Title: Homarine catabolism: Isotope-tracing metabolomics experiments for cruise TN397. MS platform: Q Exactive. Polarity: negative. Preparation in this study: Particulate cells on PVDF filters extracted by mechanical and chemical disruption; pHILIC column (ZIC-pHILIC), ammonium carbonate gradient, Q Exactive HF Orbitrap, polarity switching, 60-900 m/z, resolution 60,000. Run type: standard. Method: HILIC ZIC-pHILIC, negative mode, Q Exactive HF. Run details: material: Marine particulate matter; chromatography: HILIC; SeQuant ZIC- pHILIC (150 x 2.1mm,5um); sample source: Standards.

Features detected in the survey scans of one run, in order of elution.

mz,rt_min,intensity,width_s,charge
173.046,5.09,1.4e5,8,-
137.046,5.09,1.2e5,33,-
174.067,5.09,1.1e5,26,-
243.100,5.09,9.7e4,14,-
255.100,5.09,7.2e4,5,-
230.105,5.09,6.8e4,5,-
99.055,5.09,5.9e4,16,-
147.056,5.09,5.8e4,5,-
123.030,5.09,5.1e4,14,-
142.040,5.11,1.4e5,7,-
183.067,5.11,1.3e5,13,-
196.063,5.11,1.2e5,18,-
115.029,5.11,1.1e5,29,-
155.036,5.11,1.0e5,18,-
80.024,5.11,9.0e4,26,-
139.062,5.11,7.7e4,10,-
110.071,5.11,7.3e4,12,-
187.081,5.11,6.4e4,6,-
176.057,5.11,6.3e4,14,-
227.105,5.11,6.2e4,24,-
218.105,5.12,7.0e4,18,-
128.034,5.13,2.7e5,57,-
138.019,5.13,1.2e5,14,-
230.140,5.13,9.1e4,16,-
150.030,5.15,9.5e4,26,-
143.036,5.15,9.2e4,23,-
170.996,5.15,8.2e4,31,-
186.150,5.15,6.0e4,13,-
137.054,5.15,5.2e4,5,-
78.918,5.16,6.7e4,9,-
158.055,5.16,5.7e4,7,-
84.027,5.18,1.3e5,12,-
146.046,5.18,1.2e5,30,-
61.027,5.18,1.2e5,14,-
83.043,5.18,7.9e4,20,-
110.024,5.18,6.9e4,9,-
61.018,5.20,3.8e5,4,-
87.019,5.21,8.7e4,24,-
85.040,5.22,1.3e5,26,-
188.057,5.22,1.1e5,24,-
79.029,5.22,1.1e5,24,-
228.089,5.22,9.2e4,27,-
84.044,5.22,9.1e4,25,-
149.082,5.22,6.5e4,6,-
82.960,5.24,6.4e4,4,-
135.043,5.25,1.5e5,20,-
109.051,5.25,1.1e5,17,-
76.987,5.27,4.6e5,5,-
73.016,5.27,1.3e5,24,-
103.039,5.27,8.9e4,8,-
88.003,5.27,7.3e4,117,-
100.003,5.27,5.4e4,7,-
249.970,5.31,2.1e5,99,-
169.052,5.33,8.8e4,25,-
179.057,5.33,6.8e4,8,-
61.017,5.35,4.4e5,10,-
143.071,5.35,1.0e5,23,-
112.039,5.35,9.1e4,12,-
100.985,5.35,8.2e4,6,-
230.105,5.35,6.6e4,13,-
101.078,5.36,1.3e5,7,-
100.761,5.36,8.5e4,10,-
197.043,5.38,1.9e5,17,-
239.140,5.38,8.7e4,15,-
117.055,5.39,2.8e5,42,-
154.087,5.39,1.1e5,28,-
227.089,5.39,6.2e4,7,-
188.057,5.41,6.7e4,7,-
61.998,5.44,1.7e5,100,-
96.959,5.44,8.7e4,10,-
103.039,5.44,8.4e4,6,-
170.996,5.45,1.1e5,15,-
101.004,5.48,2.1e5,20,-
61.001,5.50,4.2e5,5,-
114.935,5.50,1.0e5,34,-
84.044,5.50,1.0e5,7,-
162.067,5.52,4.1e5,6,-
189.078,5.52,3.5e5,5,-
173.083,5.52,3.3e5,5,-
184.062,5.52,2.4e5,8,-
119.024,5.52,2.4e5,11,-
188.094,5.52,2.3e5,7,-
187.061,5.52,2.3e5,60,-
133.040,5.52,2.2e5,5,-
173.046,5.52,2.2e5,5,-
140.046,5.52,1.9e5,17,-
95.060,5.52,1.8e5,19,-
146.055,5.52,1.5e5,11,-
204.089,5.52,1.5e5,26,-
210.059,5.52,1.4e5,26,-
139.062,5.52,1.4e5,7,-
210.078,5.52,1.3e5,41,-
150.030,5.52,1.3e5,8,-
147.030,5.52,1.1e5,7,-
146.035,5.53,2.1e5,19,-
176.082,5.53,1.4e5,13,-
100.761,5.53,1.4e5,8,-
201.078,5.53,1.2e5,18,-
178.062,5.53,1.0e5,8,-
72.992,5.53,8.7e4,12,-
115.075,5.55,3.1e5,187,-
284.268,5.55,1.5e5,27,-
72.008,5.55,1.5e5,26,-
85.040,5.55,1.4e5,14,-
68.024,5.55,1.1e5,14,-
214.081,5.55,9.4e4,12,-
69.008,5.58,3.7e5,31,-
155.036,5.58,1.1e5,15,-
165.078,5.59,2.7e5,11,-
123.067,5.59,2.4e5,35,-
94.040,5.59,2.0e5,25,-
213.089,5.59,2.0e5,39,-
94.029,5.59,1.9e5,41,-
201.089,5.59,1.6e5,8,-
199.074,5.59,1.3e5,18,-
172.062,5.61,4.1e5,17,-
144.056,5.61,3.7e5,12,-
89.013,5.61,3.1e5,12,-
202.073,5.61,2.5e5,6,-
200.094,5.61,2.4e5,8,-
225.089,5.61,1.9e5,25,-
142.040,5.61,1.4e5,17,-
177.078,5.62,4.8e5,11,-
93.008,5.62,4.8e5,10,-
146.072,5.62,4.5e5,10,-
121.040,5.62,4.4e5,6,-
134.072,5.62,4.2e5,16,-
116.024,5.62,4.2e5,11,-
149.046,5.62,4.0e5,13,-
161.083,5.62,3.9e5,11,-
125.035,5.62,3.6e5,13,-
84.019,5.62,3.6e5,26,-
148.062,5.62,3.2e5,5,-
160.051,5.62,3.0e5,11,-
104.024,5.62,3.0e5,13,-
119.061,5.62,3.0e5,11,-
174.078,5.62,2.9e5,4,-
158.047,5.62,2.9e5,6,-
73.016,5.62,2.8e5,5,-
135.056,5.62,2.7e5,42,-
114.019,5.62,2.6e5,12,-
160.062,5.62,2.6e5,29,-
98.035,5.62,2.6e5,21,-
152.046,5.62,2.6e5,14,-
183.067,5.62,2.6e5,11,-
161.046,5.62,2.5e5,6,-
190.073,5.62,2.4e5,35,-
185.083,5.62,2.4e5,9,-
110.043,5.62,2.2e5,15,-
166.062,5.62,2.2e5,24,-
169.051,5.62,2.0e5,9,-
96.008,5.62,1.9e5,12,-
76.003,5.62,1.8e5,27,-
156.056,5.62,1.8e5,7,-
109.051,5.62,1.7e5,11,-
164.082,5.62,1.6e5,35,-
164.046,5.62,1.5e5,7,-
146.046,5.62,1.5e5,7,-
94.004,5.62,1.5e5,6,-
112.998,5.62,1.5e5,33,-
196.063,5.62,1.4e5,26,-
116.034,5.62,1.3e5,7,-
79.029,5.62,1.3e5,12,-
125.071,5.62,1.2e5,7,-
211.074,5.62,1.2e5,12,-
228.089,5.62,1.1e5,7,-
227.105,5.62,1.1e5,5,-
176.057,5.62,1.1e5,11,-
112.039,5.62,1.1e5,16,-
61.998,5.67,2.0e5,5,-
92.033,5.67,1.6e5,17,-
151.062,5.67,1.6e5,18,-
128.034,5.68,4.9e5,60,-
256.237,5.73,1.7e5,24,-
122.071,5.73,1.4e5,24,-
113.054,5.75,2.1e5,21,-
61.001,5.76,3.9e5,6,-
61.027,5.76,1.5e5,40,-
63.999,5.78,1.3e5,12,-
154.087,5.80,1.2e5,19,-
113.035,5.81,2.2e5,29,-
191.093,5.81,1.4e5,20,-
61.036,5.83,1.5e5,16,-
114.935,5.84,1.1e5,7,-
172.957,5.89,1.6e5,46,-
205.160,5.89,1.6e5,46,-
160.051,5.92,2.1e5,10,-
146.035,5.92,1.9e5,7,-
213.089,5.92,1.4e5,11,-
95.975,5.94,1.2e5,9,-
61.002,5.97,3.9e5,6,-
143.107,5.98,1.6e5,20,-
121.029,6.03,2.3e5,24,-
184.062,6.08,2.3e5,32,-
119.024,6.08,1.3e5,8,-
146.045,6.09,1.5e5,8,-
137.035,6.11,1.4e5,12,-
100.929,6.12,2.3e5,49,-
168.050,6.12,1.8e5,8,-
61.036,6.12,1.7e5,28,-
